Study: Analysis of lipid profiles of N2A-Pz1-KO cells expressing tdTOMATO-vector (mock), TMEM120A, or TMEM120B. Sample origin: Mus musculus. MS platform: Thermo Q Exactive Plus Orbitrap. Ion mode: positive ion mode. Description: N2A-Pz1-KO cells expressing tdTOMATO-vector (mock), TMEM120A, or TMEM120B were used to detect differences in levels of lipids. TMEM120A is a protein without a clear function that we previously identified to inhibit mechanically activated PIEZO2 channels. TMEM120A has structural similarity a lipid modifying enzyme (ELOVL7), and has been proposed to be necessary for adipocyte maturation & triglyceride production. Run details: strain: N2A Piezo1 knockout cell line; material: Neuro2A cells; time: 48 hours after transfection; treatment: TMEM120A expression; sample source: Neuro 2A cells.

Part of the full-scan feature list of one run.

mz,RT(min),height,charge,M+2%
550.3486,9.63,2.5e5,-,-
668.4493,9.63,2.4e5,-,-
626.3393,9.63,1.6e5,-,-
560.3102,9.64,6.4e5,1,9
505.3448,9.64,8.9e4,-,-
464.2918,9.65,7.3e5,1,-
303.2522,9.65,2.8e5,1,-
750.4898,9.65,1.5e5,-,-
629.3140,9.65,1.0e5,1,-
690.4306,9.65,9.4e4,-,-
325.2341,9.66,2.2e5,-,-
320.2788,9.66,1.5e5,-,-
698.4587,9.66,1.3e5,1,-
464.3577,9.66,1.3e5,-,-
682.3632,9.66,8.9e4,-,-
453.4406,9.66,8.2e4,-,-
761.5795,9.66,7.9e4,-,-
352.3202,9.67,2.7e5,-,-
343.2107,9.67,1.3e5,-,-
547.3453,9.67,1.3e5,-,-
443.3335,9.67,8.5e4,-,-
592.3595,9.67,7.3e4,-,-
672.5242,9.68,3.7e5,-,-
637.4257,9.68,1.4e5,-,-
735.4062,9.68,1.0e5,-,-
436.2604,9.68,8.7e4,-,-
439.4249,9.68,1.1e5,-,-
751.4933,9.68,7.3e4,-,-
438.3781,9.69,6.8e5,-,-
363.1711,9.69,3.3e5,1,-
681.3595,9.69,1.5e5,-,-
596.3912,9.69,1.1e5,-,-
492.3078,9.70,5.8e5,1,-
673.5275,9.70,1.8e5,-,-
550.3741,9.70,1.4e5,-,-
321.2053,9.70,7.7e4,-,-
364.3413,9.70,7.3e4,-,-
362.3620,9.71,9.6e4,-,-
320.2424,9.71,9.5e4,-,-
414.3933,9.71,8.3e4,-,-
696.4067,9.71,8.3e4,-,-
463.2992,9.71,8.2e4,-,-
638.4016,9.72,1.3e5,1,-
1005.5901,9.72,1.3e5,1,-
610.4068,9.72,9.3e4,-,-
452.3726,9.72,7.4e4,-,-
481.3454,9.73,4.1e5,-,-
385.1531,9.73,1.3e5,-,-
408.2290,9.73,1.1e5,-,-
1008.6983,9.73,9.0e4,-,-
1001.6546,9.74,6.1e5,1,18
1023.6367,9.74,5.0e5,1,-
981.5900,9.74,4.1e5,-,-
462.2968,9.74,3.3e5,1,-
961.6141,9.74,3.1e5,1,-
581.4279,9.74,2.4e5,1,-
532.3020,9.74,1.9e5,1,36
439.3816,9.74,1.8e5,-,-
629.5017,9.74,1.7e5,1,-
649.4254,9.74,8.3e4,-,-
580.5400,9.74,7.6e4,-,-
983.6083,9.74,4.2e5,1,-
652.4437,9.74,2.5e5,-,-
518.2635,9.74,1.7e5,1,-
320.3152,9.74,1.6e5,-,-
486.3449,9.74,1.1e5,-,-
566.3808,9.74,1.0e5,-,-
1030.6799,9.74,7.6e4,-,-
587.3546,9.75,2.3e5,-,-
567.4123,9.75,1.9e5,1,-
509.3331,9.75,8.7e4,-,-
692.4482,9.76,4.8e5,1,-
628.4982,9.76,4.5e5,-,-
580.3962,9.76,1.8e5,1,-
534.2268,9.76,1.7e5,1,-
640.4173,9.76,1.5e5,1,-
1003.5719,9.76,1.5e5,1,-
360.2314,9.76,1.1e5,-,-
337.1555,9.76,1.0e5,-,-
1010.6260,9.76,7.9e4,-,-
966.6512,9.76,7.5e4,-,-
714.4303,9.77,1.4e5,1,-
616.2298,9.77,7.4e4,-,-
982.5933,9.78,2.4e5,-,-
422.2740,9.78,1.9e5,-,-
588.3580,9.78,7.6e4,-,-
595.3555,9.78,7.4e4,-,-
578.3443,9.79,1.3e5,-,-
578.2759,9.79,9.6e4,-,-
704.4460,9.80,2.2e5,1,-
502.3253,9.80,1.5e5,-,-
660.4219,9.80,1.4e5,-,-
983.6410,9.80,1.0e5,-,-
594.3520,9.80,1.9e5,-,-
961.6599,9.80,7.3e4,1,-
680.4120,9.81,1.3e5,1,-
716.4464,9.81,1.1e5,-,-
421.2706,9.82,7.5e5,-,-
394.3520,9.82,4.3e5,1,-
672.4199,9.82,3.1e5,1,-
456.3077,9.82,2.8e5,1,-
346.2582,9.82,2.0e5,1,-
663.4415,9.82,1.3e5,-,-
573.5362,9.82,1.2e5,1,-
554.3441,9.82,8.2e4,-,-
373.3093,9.82,7.3e4,-,-
439.2813,9.83,2.0e5,1,-
512.3339,9.83,1.4e5,-,-
594.4118,9.83,1.4e5,1,-
554.3231,9.84,5.3e5,1,-
695.4677,9.84,1.2e5,-,-
310.2158,9.84,7.5e4,-,-
654.4330,9.85,4.6e5,1,-
662.4379,9.85,3.1e5,-,-
532.3374,9.85,1.6e5,-,-
520.3160,9.85,1.1e5,-,-
484.3656,9.86,7.2e5,-,-
584.4723,9.86,4.6e5,1,-
578.3782,9.87,7.6e5,1,6
676.4154,9.87,9.0e4,1,-
464.4303,9.87,8.7e4,-,-
554.1751,9.88,1.0e5,1,-
692.4125,9.89,7.5e4,1,-
730.4617,9.90,9.0e4,-,-
1009.6243,9.91,1.2e5,-,-
779.4329,9.91,1.0e5,1,-
694.4644,9.92,2.9e5,-,-
332.3153,9.92,2.5e5,-,-
380.3364,9.92,1.9e5,-,-
309.2394,9.93,7.5e5,1,-
540.4463,9.93,4.3e5,1,7
385.2917,9.93,2.9e5,-,-
460.2792,9.93,1.0e5,-,-
311.2577,9.93,8.0e4,-,-
677.4570,9.93,4.2e5,1,-
698.4357,9.93,1.2e5,-,-
375.3655,9.93,9.2e4,-,-
358.3098,9.93,8.6e4,-,-
552.3053,9.94,4.8e5,1,-
506.3594,9.94,2.8e5,-,-
363.3098,9.94,1.5e5,-,-
412.4143,9.94,9.5e4,1,-
985.6241,9.94,9.3e4,1,-
386.2950,9.95,7.6e4,-,-
606.4121,9.95,7.3e4,-,-
351.2499,9.96,2.6e5,-,-
401.3732,9.96,1.9e5,1,-
346.2946,9.96,1.9e5,1,-
374.3622,9.97,3.6e5,-,-
365.3045,9.97,9.9e4,-,-
358.2946,9.97,9.3e4,-,-
620.4274,9.97,8.8e4,-,-
507.3631,9.98,9.0e4,-,-
329.2680,9.99,2.0e5,-,-
514.3497,9.99,2.0e5,-,-
355.2811,9.99,8.5e4,-,-
350.3259,10.00,2.7e5,-,-
420.4041,10.00,1.1e5,1,-
675.4412,10.00,7.7e4,-,-
668.4491,10.01,1.2e5,1,-
530.3571,10.03,6.6e5,1,6
513.2952,10.03,1.2e5,-,-
558.3527,10.03,9.9e4,-,-
536.3703,10.04,5.7e5,1,6
674.4377,10.04,1.5e5,-,-
333.2993,10.04,1.1e5,-,-
498.2763,10.05,3.1e5,1,-
454.3885,10.05,2.2e5,1,-
652.4548,10.05,1.7e5,1,-
428.1980,10.05,1.1e5,-,-
302.2448,10.05,1.0e5,-,-
604.3941,10.05,9.6e4,1,-
582.4122,10.06,4.3e5,1,-
496.4203,10.06,3.9e5,1,-
390.3360,10.06,1.1e5,-,-
420.3313,10.07,1.9e5,1,-
638.4020,10.07,1.4e5,-,-
490.4095,10.07,7.7e4,-,-
337.2706,10.09,1.4e5,-,-
411.1714,10.10,3.8e5,-,-
681.3599,10.11,1.2e5,-,-
413.2868,10.11,9.4e4,-,-
339.2500,10.11,8.5e4,-,-
512.2918,10.12,3.0e5,-,-
464.3131,10.12,2.5e5,1,-
550.2875,10.12,1.9e5,1,-
652.4177,10.12,8.8e4,-,-
508.3300,10.13,3.7e5,-,-
534.3185,10.13,1.1e5,1,-
412.1747,10.14,1.0e5,-,-
699.3703,10.14,7.8e4,1,-
466.3287,10.15,4.6e5,-,-
582.3395,10.15,1.5e5,1,-
405.3205,10.16,1.8e5,-,-
735.4068,10.16,9.5e4,1,-
494.3236,10.17,4.7e5,1,-
697.3371,10.17,1.6e5,-,-
683.3656,10.18,4.0e5,1,-
697.3617,10.18,2.0e5,-,-
675.2602,10.18,1.7e5,1,-
